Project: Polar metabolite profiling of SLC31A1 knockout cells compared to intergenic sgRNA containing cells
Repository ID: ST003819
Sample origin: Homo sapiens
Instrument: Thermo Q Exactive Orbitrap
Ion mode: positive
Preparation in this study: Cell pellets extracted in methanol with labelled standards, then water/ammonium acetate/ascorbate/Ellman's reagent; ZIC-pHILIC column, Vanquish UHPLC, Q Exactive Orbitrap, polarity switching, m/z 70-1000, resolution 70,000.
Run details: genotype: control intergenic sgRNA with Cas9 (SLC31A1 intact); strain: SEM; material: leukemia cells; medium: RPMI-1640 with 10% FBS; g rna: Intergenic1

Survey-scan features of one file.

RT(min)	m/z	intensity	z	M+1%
9.92	131.118	5.3e6	1	10
9.93	340.027	2.4e6	-	-
9.95	118.086	7.3e6	-	-
9.95	159.076	1.9e6	-	-
9.95	284.032	1.1e6	-	-
9.99	131.118	6.5e6	-	-
9.99	84.044	4.9e6	-	-
9.99	136.060	2.5e6	1	6
9.99	114.091	2.1e6	1	10
9.99	176.103	1.7e6	-	-
10.01	688.133	1.5e6	1	29
10.05	505.069	4.1e7	1	19
10.05	508.072	5.8e6	1	17
10.05	83.060	1.8e6	-	-
10.05	134.045	1.6e6	-	-
10.05	139.055	1.5e6	-	-
10.05	184.138	1.3e6	-	-
10.07	527.051	2.0e6	1	26
10.09	118.086	6.0e6	-	-
10.09	173.021	1.2e6	-	-
10.11	104.070	3.4e6	-	-
10.11	428.036	2.5e6	1	13
10.17	166.071	4.0e7	-	-
10.17	234.077	2.9e6	1	9
10.18	250.092	3.3e6	1	10
10.20	104.070	3.7e6	1	6
10.20	147.076	3.6e6	-	-
10.20	120.065	1.8e6	-	-
10.22	102.055	2.1e6	-	-
10.28	166.071	7.1e7	1	6
10.28	245.113	2.3e6	1	13
10.28	204.086	1.2e6	-	-
10.30	120.065	2.6e6	1	4
10.30	608.088	2.3e6	1	21
10.32	131.118	2.7e6	-	-
10.38	230.066	2.9e6	-	-
10.49	260.076	6.8e6	1	11
10.51	275.087	2.0e6	1	13
10.53	231.097	2.3e6	1	10
10.57	249.045	2.5e6	-	-
10.59	104.071	4.0e6	-	-
10.59	164.055	1.4e6	1	6
10.63	231.011	3.4e6	1	8
10.65	194.085	1.2e6	-	-
10.67	269.076	1.3e6	1	15
10.71	207.061	3.4e6	1	7
10.75	263.123	4.5e6	1	12
10.78	128.034	3.9e6	1	6
10.78	172.024	1.5e6	1	6
10.88	618.072	1.8e6	-	-
10.88	618.197	1.4e6	-	-
10.88	203.052	1.2e6	-	-
10.92	617.946	1.8e6	-	-
10.94	136.062	2.5e6	-	-
10.94	705.937	1.2e6	-	-
10.96	706.081	1.5e6	-	-
10.98	617.821	1.5e6	2	66
11.00	508.003	1.7e7	1	12
11.00	706.367	1.2e6	-	-
11.02	529.970	2.6e6	1	26
11.02	706.224	1.6e6	-	-
11.02	570.998	1.2e6	1	28
11.04	136.062	3.9e6	-	-
11.07	188.176	1.6e6	-	-
11.09	261.071	2.6e6	1	9
11.11	136.062	6.2e6	-	-
11.11	337.171	1.2e6	1	11
11.15	247.093	1.9e6	-	-
11.17	228.050	1.7e6	1	10
11.19	405.009	1.4e6	1	11
11.19	274.055	1.2e6	1	11
11.23	210.061	3.6e6	1	8
11.25	231.011	2.3e6	1	7
11.25	180.050	1.5e6	1	7
11.27	291.129	2.7e6	1	13
11.35	710.219	2.7e6	-	-
11.36	709.789	2.8e6	-	-
11.38	621.442	1.5e6	-	-
11.40	709.933	3.8e6	-	-
11.40	710.076	3.8e6	-	-
11.40	621.317	1.5e6	-	-
11.40	828.088	1.5e6	1	6
11.40	827.920	1.1e6	3	147
11.42	199.032	4.0e6	1	5
11.42	134.045	3.8e6	1	5
11.42	267.062	3.1e6	1	10
11.42	177.051	3.1e6	1	5
11.42	258.061	1.4e6	1	13
11.48	305.097	5.2e6	1	13
11.48	327.079	5.1e6	1	11
11.48	710.362	1.8e6	-	-
11.48	343.053	1.2e6	1	13
11.52	242.642	3.3e6	2	21
11.54	277.103	2.7e6	1	10
11.54	203.150	1.2e6	1	9
11.62	171.113	5.1e6	-	-
11.75	171.113	5.2e6	-	-
11.99	307.076	2.2e6	1	12
12.01	239.139	2.6e6	1	14
12.03	276.195	1.5e6	-	-
12.05	319.077	4.0e6	1	12
12.07	484.975	2.2e6	1	10
12.09	164.103	1.6e6	1	6
12.20	317.047	1.8e6	1	10
12.22	201.039	3.7e6	1	8
12.36	215.016	3.6e6	1	8
12.50	171.113	6.0e6	-	-
12.63	328.075	1.6e6	1	10
12.71	116.071	2.2e6	1	6
12.73	133.097	2.5e6	1	6
12.97	161.128	1.9e6	1	8
12.98	234.077	4.3e6	-	-
13.16	172.133	1.2e6	-	-
13.38	152.047	1.4e6	-	-
13.60	246.181	1.3e6	1	13
13.66	152.047	1.3e6	-	-
13.76	130.086	2.4e6	1	7
13.78	155.127	9.7e6	-	-
13.78	147.113	3.0e6	1	6
13.80	137.103	7.2e6	-	-
13.82	304.066	1.3e6	1	12
13.84	344.058	1.2e7	1	13
13.84	322.076	8.9e6	1	13
13.84	360.032	2.0e6	1	13
13.84	555.146	1.9e6	1	20
14.19	88.076	1.5e6	-	-
14.25	172.133	1.3e6	-	-
14.31	158.092	2.1e6	1	8
14.33	175.119	1.3e8	1	7
14.35	130.097	2.0e6	-	-
14.35	176.116	1.8e6	1	7
14.37	185.127	7.0e7	1	0
14.41	184.124	3.3e6	-	-
15.35	152.047	1.3e6	-	-
15.55	257.933	1.8e6	-	-
15.57	104.071	3.0e6	-	-
15.59	171.113	4.4e6	-	-
15.59	337.899	1.4e6	-	-
15.85	152.047	1.2e6	-	-
15.97	152.047	1.3e6	-	-
16.15	172.133	1.2e6	-	-
16.35	152.047	1.3e6	-	-
16.35	172.133	1.2e6	-	-
16.85	172.133	1.1e6	-	-
17.24	171.113	2.7e6	-	-
17.24	152.047	1.3e6	-	-
17.50	152.047	1.3e6	-	-
17.56	171.113	2.5e6	-	-
17.72	165.087	1.5e6	-	-
17.74	135.076	2.8e6	1	5
17.94	152.047	1.2e6	-	-
18.04	234.077	3.3e6	-	-
18.11	424.864	4.5e6	1	6
18.11	252.928	3.2e6	1	5
18.11	464.882	2.3e6	-	-
18.11	570.846	2.1e6	1	7
18.11	658.773	1.7e6	-	-
18.11	548.865	1.5e6	1	8
18.13	128.953	2.9e8	1	1
18.13	234.917	6.3e7	1	2
18.13	274.910	5.6e7	1	2
18.13	340.881	2.8e7	1	4
18.13	168.946	2.3e7	1	1
18.13	380.874	1.7e7	1	4
18.13	446.845	1.0e7	1	6
18.13	318.899	6.5e6	-	-
18.13	486.838	6.1e6	1	6
18.13	552.810	4.5e6	1	8
18.13	208.938	4.4e6	-	-
18.13	486.864	2.7e6	1	9
18.13	314.902	2.6e6	-	-
18.13	508.846	2.4e6	1	5
18.13	592.802	1.9e6	1	8
18.13	592.828	1.9e6	-	-
18.13	654.828	1.7e6	1	11
18.13	614.809	1.5e6	1	8
18.13	676.809	1.4e6	1	11
18.13	636.791	1.3e6	1	7
18.15	402.882	4.9e6	1	6
18.15	296.918	3.8e6	-	-
18.15	358.892	1.7e6	1	7
18.15	530.828	1.7e6	1	6
18.15	212.936	1.4e6	-	-
18.15	212.033	1.4e6	-	-
18.17	128.957	1.9e6	-	-
18.17	632.846	1.5e6	-	-
18.38	144.927	7.5e6	1	2
18.42	250.891	1.4e6	1	3
18.42	290.884	1.2e6	1	3
18.44	144.927	1.1e7	1	1
18.44	160.901	3.2e6	-	-
18.50	94.930	1.6e6	-	-
18.52	78.956	1.4e6	-	-
18.59	160.901	8.3e6	1	1
18.63	176.875	5.4e6	1	1
18.63	250.051	4.7e6	1	7
18.63	94.930	2.9e6	-	-
18.85	152.047	1.2e6	-	-
19.30	128.953	2.0e6	-	-
19.30	152.047	1.2e6	-	-
19.52	152.047	1.2e6	-	-
19.77	212.095	2.3e7	-	-
19.77	239.139	1.6e6	1	14
19.77	152.047	1.2e6	-	-
19.85	152.047	1.2e6	-	-
19.93	152.047	1.2e6	-	-
19.97	104.071	1.5e6	-	-
19.97	88.076	1.4e6	-	-
